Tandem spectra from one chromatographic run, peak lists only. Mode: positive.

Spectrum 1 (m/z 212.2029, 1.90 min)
<pre>
179.1899	100%
170.1792	55%
185.1612	52%
152.1986	52%
136.1215	42%
183.0281	35%
153.0067	20%
141.0670	14%
155.0809	10%
</pre>

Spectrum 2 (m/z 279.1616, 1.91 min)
<pre>
220.9707	100%
94.9246	35%
240.2017	31%
240.1818	31%
268.2363	31%
229.2899	30%
</pre>

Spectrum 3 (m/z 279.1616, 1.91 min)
<pre>
205.0827	100%
261.2018	65%
148.9779	19%
243.1755	18%
197.0158	15%
220.8485	14%
248.1291	13%
167.0690	10%
251.2984	7%
177.2267	5%
223.1399	5%
233.1873	3%
</pre>

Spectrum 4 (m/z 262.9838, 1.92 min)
<pre>
104.9437	100%
191.1344	37%
222.0140	29%
245.1065	22%
109.1457	12%
117.1241	11%
147.0945	9%
121.1198	5%
181.0144	5%
80.9266	4%
</pre>

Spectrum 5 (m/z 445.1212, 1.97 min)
<pre>
429.1655	100%
362.9312	42%
341.0812	28%
428.3007	22%
360.6641	10%
384.3303	8%
387.0034	8%
363.7393	7%
318.3162	6%
265.2464	3%
315.3239	3%
303.1119	3%
</pre>

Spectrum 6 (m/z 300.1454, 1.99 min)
<pre>
282.2836	100%
283.1783	96%
240.2122	65%
281.3521	47%
265.1636	21%
244.2055	18%
102.1124	15%
112.0843	12%
145.0993	11%
211.2245	10%
255.2355	5%
185.0529	5%
259.0385	4%
</pre>

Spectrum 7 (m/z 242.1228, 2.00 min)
<pre>
224.2624	100%
225.0902	61%
207.1898	22%
102.1102	9%
142.0036	8%
80.9091	4%
</pre>

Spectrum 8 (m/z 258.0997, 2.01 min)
<pre>
258.0971	100%
126.8323	2%
215.0187	2%
218.7841	1%
133.0358	1%
102.1256	1%
133.9894	1%
</pre>

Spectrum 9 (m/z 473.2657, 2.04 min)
<pre>
390.9038	100%
456.0109	92%
429.3604	89%
455.2909	80%
227.1096	59%
415.0004	58%
313.0042	54%
405.0015	48%
398.1845	41%
372.9729	36%
239.1708	29%
283.1646	26%
223.0209	22%
329.3462	21%
338.9276	20%
357.1486	14%
119.0376	13%
315.3360	13%
</pre>

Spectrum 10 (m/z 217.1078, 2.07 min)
<pre>
217.1070	100%
155.0706	36%
173.0816	25%
111.0443	12%
199.0970	7%
</pre>

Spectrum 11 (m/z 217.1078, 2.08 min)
<pre>
199.1091	100%
173.1148	89%
155.1077	78%
158.0242	12%
129.1329	12%
143.0640	9%
147.1000	9%
89.1006	7%
176.0473	7%
121.0799	5%
99.0255	4%
</pre>

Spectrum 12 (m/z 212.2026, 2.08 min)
<pre>
152.1581	100%
195.1654	99%
136.1124	92%
180.2009	54%
150.1379	27%
87.0295	22%
194.2109	20%
181.1677	6%
</pre>

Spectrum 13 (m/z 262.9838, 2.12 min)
<pre>
104.9812	100%
245.2339	80%
74.0340	14%
181.0013	13%
134.1248	11%
167.0224	10%
205.1026	7%
235.2514	5%
</pre>

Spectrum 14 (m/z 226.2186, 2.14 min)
<pre>
208.1412	100%
86.0338	69%
209.2237	69%
167.1798	57%
166.2078	33%
168.1239	24%
137.1319	24%
150.0807	23%
165.0841	22%
115.1556	8%
124.1345	4%
</pre>

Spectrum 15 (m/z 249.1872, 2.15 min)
<pre>
176.1522	100%
193.1577	7%
118.1543	6%
150.1687	5%
162.1857	4%
173.0866	3%
</pre>

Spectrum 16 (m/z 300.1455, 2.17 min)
<pre>
283.2819	100%
232.1688	32%
274.1892	28%
239.2469	17%
264.1178	15%
169.1660	13%
84.9805	11%
258.2477	11%
178.1769	10%
181.1964	6%
188.2397	4%
</pre>

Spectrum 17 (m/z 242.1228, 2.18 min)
<pre>
225.1362	100%
142.1436	45%
207.1668	26%
180.1885	25%
214.1767	9%
114.0861	7%
181.1093	6%
139.1367	5%
</pre>

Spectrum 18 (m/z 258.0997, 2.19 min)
<pre>
258.0971	100%
162.8747	1%
159.1618	1%
214.9548	1%
153.0733	1%
92.0431	1%
115.1345	1%
104.1279	1%
179.0379	1%
204.7861	1%
</pre>

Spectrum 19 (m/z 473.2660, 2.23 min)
<pre>
462.9798	100%
357.2287	95%
437.1460	71%
164.0147	66%
303.2699	44%
415.1963	41%
342.7601	41%
443.1328	38%
464.4677	37%
417.2475	32%
434.8649	24%
329.3865	17%
225.1223	17%
355.2842	16%
229.1984	14%
113.9319	12%
380.3480	12%
439.1553	11%
</pre>

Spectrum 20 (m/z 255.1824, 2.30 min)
<pre>
237.2164	100%
155.1595	31%
195.1019	31%
219.2666	19%
120.8826	19%
247.1060	16%
227.1730	11%
100.0072	10%
193.2319	7%
102.0396	7%
196.9888	7%
236.1846	7%
149.0377	6%
</pre>

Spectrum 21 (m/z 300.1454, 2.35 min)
<pre>
283.1884	100%
282.3120	22%
136.1307	12%
199.1819	8%
198.2110	7%
268.3245	5%
254.2803	4%
272.1423	3%
281.2464	3%
</pre>

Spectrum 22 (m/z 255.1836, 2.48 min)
<pre>
237.1913	100%
155.1284	99%
187.0561	83%
173.0264	34%
104.9695	22%
196.2456	15%
195.1427	6%
167.0482	6%
81.1137	6%
156.1821	4%
143.0950	4%
236.0424	4%
</pre>

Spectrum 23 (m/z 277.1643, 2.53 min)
<pre>
259.2537	100%
203.2067	89%
149.1779	53%
151.1083	49%
145.0999	37%
219.0727	37%
157.1546	21%
235.2640	21%
193.1749	20%
133.1124	18%
129.1554	16%
221.1718	16%
101.1122	12%
187.1196	12%
231.2930	7%
</pre>

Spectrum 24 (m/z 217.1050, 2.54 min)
<pre>
199.1696	100%
155.1466	83%
173.1709	73%
111.0936	16%
181.1735	15%
175.0592	14%
128.0202	6%
130.0578	4%
157.9346	4%
</pre>

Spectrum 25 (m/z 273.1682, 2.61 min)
<pre>
212.1914	100%
255.2807	82%
159.1696	74%
143.1486	49%
237.0652	48%
215.9493	41%
215.1707	35%
205.1201	27%
241.0668	22%
199.0940	20%
231.2156	19%
170.0634	13%
124.0574	12%
177.2019	12%
229.1903	11%
169.2002	11%
173.0596	7%
210.2426	6%
</pre>

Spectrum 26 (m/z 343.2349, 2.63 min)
<pre>
201.1890	100%
199.1551	14%
282.3069	10%
116.1526	5%
243.1098	4%
311.2899	4%
325.3082	3%
</pre>

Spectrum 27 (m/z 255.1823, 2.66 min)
<pre>
186.9557	100%
173.0003	51%
237.1830	19%
104.9577	4%
</pre>

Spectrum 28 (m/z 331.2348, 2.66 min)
<pre>
185.0825	100%
199.0796	22%
256.2807	10%
187.0950	10%
</pre>

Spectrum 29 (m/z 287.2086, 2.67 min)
<pre>
255.1732	100%
155.1723	24%
269.2086	15%
197.1625	7%
229.1986	6%
228.2010	5%
205.0734	5%
265.2957	5%
187.0592	4%
226.2740	3%
</pre>

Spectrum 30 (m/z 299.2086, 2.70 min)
<pre>
198.1285	100%
155.1063	23%
267.0932	11%
256.2503	10%
255.1309	6%
281.2291	5%
282.2881	5%
184.1315	4%
</pre>

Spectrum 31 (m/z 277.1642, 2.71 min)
<pre>
259.2879	100%
203.1556	97%
123.0689	35%
207.1703	24%
171.1117	12%
175.2072	11%
205.1064	10%
245.2009	10%
249.3156	9%
165.0305	9%
241.1269	8%
216.0108	8%
240.2779	7%
145.1737	7%
219.2142	7%
157.1153	6%
190.1207	6%
246.2741	5%
</pre>

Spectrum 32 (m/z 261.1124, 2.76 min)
<pre>
234.1349	100%
243.1682	70%
225.2124	49%
203.2057	31%
121.0217	19%
128.9495	17%
88.0829	12%
199.1769	12%
185.1477	12%
155.1607	11%
178.9503	6%
74.0147	5%
243.9676	5%
</pre>

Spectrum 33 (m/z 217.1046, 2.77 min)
<pre>
199.0506	100%
173.1133	93%
155.0032	60%
111.0121	31%
142.1709	18%
112.1402	17%
147.1445	15%
199.9131	14%
128.9474	10%
113.0629	10%
158.1456	10%
141.1769	9%
186.1940	6%
128.0446	6%
83.9281	3%
157.1276	3%
</pre>

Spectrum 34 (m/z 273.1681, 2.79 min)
<pre>
255.3035	100%
212.2181	90%
185.1743	73%
136.0161	63%
123.1087	62%
241.1807	52%
137.1068	51%
199.1620	44%
183.1825	32%
161.1341	29%
230.1783	25%
256.1369	21%
243.0898	6%
</pre>

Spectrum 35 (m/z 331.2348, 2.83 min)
<pre>
185.1349	100%
199.1309	16%
256.2382	13%
187.1996	10%
270.2134	5%
255.0205	4%
313.3074	4%
</pre>

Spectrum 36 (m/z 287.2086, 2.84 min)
<pre>
177.1506	100%
255.2887	94%
270.1635	49%
257.2089	36%
251.1073	35%
227.2251	32%
229.2733	29%
128.8954	26%
185.2181	23%
176.1604	21%
224.9706	20%
156.1703	19%
171.1687	17%
269.2386	17%
186.9456	15%
259.2106	14%
213.2095	13%
209.1069	13%
</pre>

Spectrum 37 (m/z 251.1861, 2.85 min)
<pre>
175.1717	100%
128.9451	88%
117.0682	80%
233.2612	73%
193.2454	27%
135.0999	18%
177.1504	13%
180.0925	8%
101.0973	6%
245.0079	6%
139.1544	4%
</pre>

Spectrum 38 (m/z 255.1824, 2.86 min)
<pre>
187.0324	100%
238.1917	91%
219.1652	45%
123.1592	39%
173.1100	38%
227.2089	33%
169.1187	26%
210.2346	16%
194.0939	12%
104.9957	6%
125.1613	5%
</pre>

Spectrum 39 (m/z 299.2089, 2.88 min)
<pre>
198.2059	100%
281.2815	33%
253.2355	20%
256.2937	16%
267.3238	15%
217.1468	12%
223.9339	11%
137.0667	11%
199.1560	10%
238.2129	10%
239.2840	9%
155.1329	9%
240.1192	7%
215.2148	6%
131.1555	6%
229.1653	6%
235.2418	5%
263.3034	5%
</pre>

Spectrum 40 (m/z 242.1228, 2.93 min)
<pre>
224.2800	100%
142.1013	44%
145.0948	35%
183.1763	30%
136.1103	28%
154.0339	23%
180.2337	23%
182.1953	22%
117.0840	22%
170.1979	20%
207.1985	19%
157.1065	7%
149.1538	7%
</pre>

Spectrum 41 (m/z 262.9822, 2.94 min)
<pre>
245.2752	100%
105.0822	47%
81.1066	22%
154.1643	8%
141.0984	6%
155.1277	6%
</pre>

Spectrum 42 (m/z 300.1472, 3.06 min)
<pre>
282.1675	100%
283.2039	51%
268.3146	20%
203.1511	16%
147.1074	9%
258.8074	8%
250.1496	7%
272.3336	7%
151.1902	7%
198.2176	7%
243.0227	6%
241.2752	6%
244.2869	5%
245.2720	5%
125.0597	4%
202.0640	4%
155.1373	4%
</pre>

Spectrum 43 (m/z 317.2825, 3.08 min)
<pre>
256.2278	100%
317.2808	22%
128.9535	6%
234.9179	4%
238.2160	4%
</pre>

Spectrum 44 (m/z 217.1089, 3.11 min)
<pre>
155.1389	100%
199.1609	94%
173.0861	81%
142.1263	28%
176.0209	12%
130.0647	12%
103.0333	11%
129.1302	9%
172.0321	8%
189.1251	5%
</pre>

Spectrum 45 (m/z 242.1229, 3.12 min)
<pre>
224.1169	100%
225.2348	98%
210.0938	18%
184.2137	15%
128.1627	13%
161.1985	11%
153.1257	11%
106.0059	9%
199.1039	7%
213.1830	5%
113.0194	4%
</pre>

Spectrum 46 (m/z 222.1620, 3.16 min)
<pre>
222.1605	100%
212.8085	2%
152.0690	2%
126.0641	2%
134.1212	2%
140.0700	2%
117.1280	2%
102.0091	1%
</pre>

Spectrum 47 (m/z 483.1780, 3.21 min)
<pre>
447.2528	100%
425.2261	37%
465.2266	34%
365.4126	13%
423.2103	13%
240.9534	10%
441.3584	10%
453.4537	9%
395.3201	8%
387.2016	6%
315.1829	6%
347.0333	6%
307.2043	6%
259.2177	5%
400.4738	5%
439.0278	5%
466.1863	5%
405.3864	5%
</pre>

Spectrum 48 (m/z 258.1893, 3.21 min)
<pre>
156.1612	100%
241.1527	29%
240.1585	27%
69.9647	14%
231.0252	11%
199.0099	8%
143.1497	6%
216.2284	6%
164.1251	6%
142.0981	5%
138.9224	5%
</pre>

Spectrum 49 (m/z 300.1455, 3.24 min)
<pre>
300.1452	100%
254.2118	1%
198.1902	1%
105.0827	1%
160.8858	1%
195.9316	1%
214.1942	1%
136.0960	1%
122.8897	1%
149.1926	1%
</pre>

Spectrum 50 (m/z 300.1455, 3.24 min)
<pre>
283.1847	100%
254.3057	70%
282.2145	51%
228.2110	19%
281.3441	19%
272.1389	17%
130.1033	13%
111.1209	11%
153.1328	10%
190.1710	9%
238.9163	9%
144.1639	8%
253.2122	8%
259.1877	8%
208.1006	6%
137.1389	6%
265.1912	6%
</pre>

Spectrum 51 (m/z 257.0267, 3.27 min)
<pre>
172.9558	100%
230.0137	95%
257.0255	5%
</pre>

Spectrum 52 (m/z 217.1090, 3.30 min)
<pre>
155.1131	100%
173.0686	77%
199.1833	72%
111.0933	20%
159.1871	14%
170.0210	9%
133.1060	6%
129.0144	4%
158.0940	3%
</pre>

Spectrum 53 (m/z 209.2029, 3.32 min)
<pre>
134.1588	100%
149.1301	65%
191.2359	53%
121.0693	40%
108.0730	33%
139.0926	32%
71.0031	28%
192.1448	24%
99.0464	22%
182.0283	14%
163.2000	8%
133.1531	6%
116.0550	5%
172.8977	5%
124.0289	3%
</pre>

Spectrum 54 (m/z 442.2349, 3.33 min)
<pre>
406.1649	100%
317.9540	52%
323.9758	48%
360.4099	38%
141.9433	38%
239.8833	36%
225.0930	35%
124.0762	33%
351.3600	33%
100.9766	33%
290.0657	32%
244.8961	32%
174.0235	30%
</pre>

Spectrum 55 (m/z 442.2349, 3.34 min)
<pre>
425.4270	100%
406.2360	46%
357.2629	18%
407.2495	16%
361.2419	12%
381.8289	10%
349.4117	9%
338.2906	8%
167.1597	7%
384.2766	7%
115.0661	7%
394.7286	6%
217.2727	6%
323.6848	6%
117.0152	6%
341.3619	6%
299.2131	5%
306.9204	5%
</pre>

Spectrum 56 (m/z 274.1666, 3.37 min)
<pre>
172.2094	100%
238.9532	96%
216.2508	71%
257.3120	54%
59.0770	9%
213.2193	7%
128.1532	6%
248.9593	5%
</pre>

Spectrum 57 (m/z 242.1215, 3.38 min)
<pre>
242.1210	100%
224.1651	1%
185.8176	1%
191.1228	1%
207.1382	1%
232.8624	1%
150.9119	1%
121.0028	1%
165.1120	1%
</pre>

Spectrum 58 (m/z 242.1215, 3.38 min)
<pre>
225.1677	100%
224.2690	74%
207.1452	27%
214.1054	14%
156.9719	13%
136.0241	11%
142.0573	7%
227.0760	5%
71.0932	5%
223.2135	5%
</pre>

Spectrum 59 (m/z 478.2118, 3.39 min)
<pre>
460.5607	100%
458.3650	98%
461.3620	65%
420.9652	46%
223.1130	26%
222.0327	25%
443.3572	23%
450.0578	22%
416.4358	21%
358.1967	18%
295.9069	15%
346.2226	14%
375.1838	14%
357.2614	14%
322.3194	12%
419.1745	12%
379.3738	12%
395.8108	12%
</pre>

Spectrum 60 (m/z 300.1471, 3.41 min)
<pre>
283.2231	100%
253.3098	49%
149.1008	38%
282.2325	32%
200.2308	20%
218.1836	19%
182.1212	14%
271.2615	14%
178.2185	13%
211.1093	13%
265.2982	13%
269.3002	12%
207.2261	11%
242.1936	10%
284.3020	9%
254.2608	9%
106.0643	8%
129.1688	7%
</pre>

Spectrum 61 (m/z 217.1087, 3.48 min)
<pre>
155.0752	100%
199.2161	89%
173.2099	57%
111.0881	15%
130.0371	9%
129.1090	8%
176.0818	8%
125.1104	6%
</pre>

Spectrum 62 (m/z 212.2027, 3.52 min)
<pre>
140.1120	100%
152.1554	75%
148.1751	39%
194.1996	31%
118.1173	19%
195.0678	9%
166.1908	9%
</pre>

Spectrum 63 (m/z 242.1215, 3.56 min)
<pre>
225.2403	100%
224.2594	44%
81.0958	34%
207.1003	24%
157.1028	23%
153.8939	12%
177.1921	11%
126.1048	9%
214.1346	5%
186.1489	4%
</pre>

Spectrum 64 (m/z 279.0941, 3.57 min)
<pre>
261.3136	100%
205.1315	95%
195.1124	82%
149.1898	43%
217.2732	40%
163.1808	26%
121.0351	17%
193.2300	15%
238.0173	14%
179.1125	14%
133.0777	13%
141.1061	13%
203.8419	12%
221.0964	9%
183.2136	8%
203.0796	6%
237.2048	5%
167.1084	3%
</pre>

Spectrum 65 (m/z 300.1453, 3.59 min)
<pre>
283.2457	100%
282.2715	47%
238.2628	40%
269.3007	28%
254.2584	17%
199.0159	12%
85.0541	11%
265.3163	10%
240.0980	10%
237.1000	8%
291.8187	6%
272.2574	5%
</pre>

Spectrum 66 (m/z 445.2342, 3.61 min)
<pre>
428.9519	100%
363.0510	29%
436.8723	16%
240.9911	15%
341.1115	14%
387.2944	12%
427.0721	9%
385.2333	7%
219.0837	4%
274.3056	4%
395.3329	4%
381.0044	4%
416.4518	4%
410.1663	3%
211.1168	3%
252.0483	3%
</pre>

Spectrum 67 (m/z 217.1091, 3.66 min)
<pre>
199.0525	100%
173.1429	71%
155.1049	46%
158.1227	35%
134.9569	14%
156.9364	7%
129.9034	4%
</pre>

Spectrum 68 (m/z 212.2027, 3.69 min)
<pre>
152.1875	100%
194.1992	57%
96.0131	50%
171.1488	29%
124.0672	22%
111.0494	11%
156.0831	4%
</pre>

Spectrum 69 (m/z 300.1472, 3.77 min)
<pre>
282.2269	100%
283.2776	54%
232.2856	44%
290.7227	29%
254.2447	28%
240.1747	24%
268.3363	22%
225.2264	19%
256.2147	13%
110.9401	9%
141.0029	9%
215.0923	8%
199.1332	8%
247.2792	8%
109.1237	8%
195.1071	8%
143.0663	7%
230.1390	6%
</pre>

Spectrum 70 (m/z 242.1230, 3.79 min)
<pre>
224.2436	100%
207.2600	67%
198.1943	33%
140.1607	22%
123.1202	21%
165.9494	18%
200.1508	11%
66.9816	9%
</pre>

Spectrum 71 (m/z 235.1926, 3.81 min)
<pre>
128.9542	100%
169.0398	21%
217.1953	19%
100.0002	18%
196.1445	17%
197.8510	15%
109.0474	14%
224.9507	14%
</pre>

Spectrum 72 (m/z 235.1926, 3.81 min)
<pre>
151.0121	100%
133.1236	38%
173.1852	38%
89.0401	26%
217.1931	21%
175.1461	10%
109.0083	4%
171.1675	4%
149.0760	4%
191.2458	4%
95.1261	4%
189.0679	3%
</pre>

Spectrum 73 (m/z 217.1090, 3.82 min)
<pre>
155.1453	100%
173.1109	80%
199.1561	58%
158.0417	37%
129.0347	22%
157.1715	15%
175.1770	11%
176.0303	10%
81.1058	9%
</pre>

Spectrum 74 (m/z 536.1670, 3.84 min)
<pre>
519.1215	100%
503.0982	61%
281.0032	41%
518.4181	22%
415.0811	7%
476.3414	5%
517.3261	5%
487.0403	4%
498.8730	3%
425.2717	3%
</pre>

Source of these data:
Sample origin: Homo sapiens
Mass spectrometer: LTQ Orbitrap Velos
Study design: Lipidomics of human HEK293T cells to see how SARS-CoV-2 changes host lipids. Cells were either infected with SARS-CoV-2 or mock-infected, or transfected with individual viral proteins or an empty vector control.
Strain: HEK293T
Material: cells
Treatment: viral protein E plasmid
Time: 48 h
Dataset: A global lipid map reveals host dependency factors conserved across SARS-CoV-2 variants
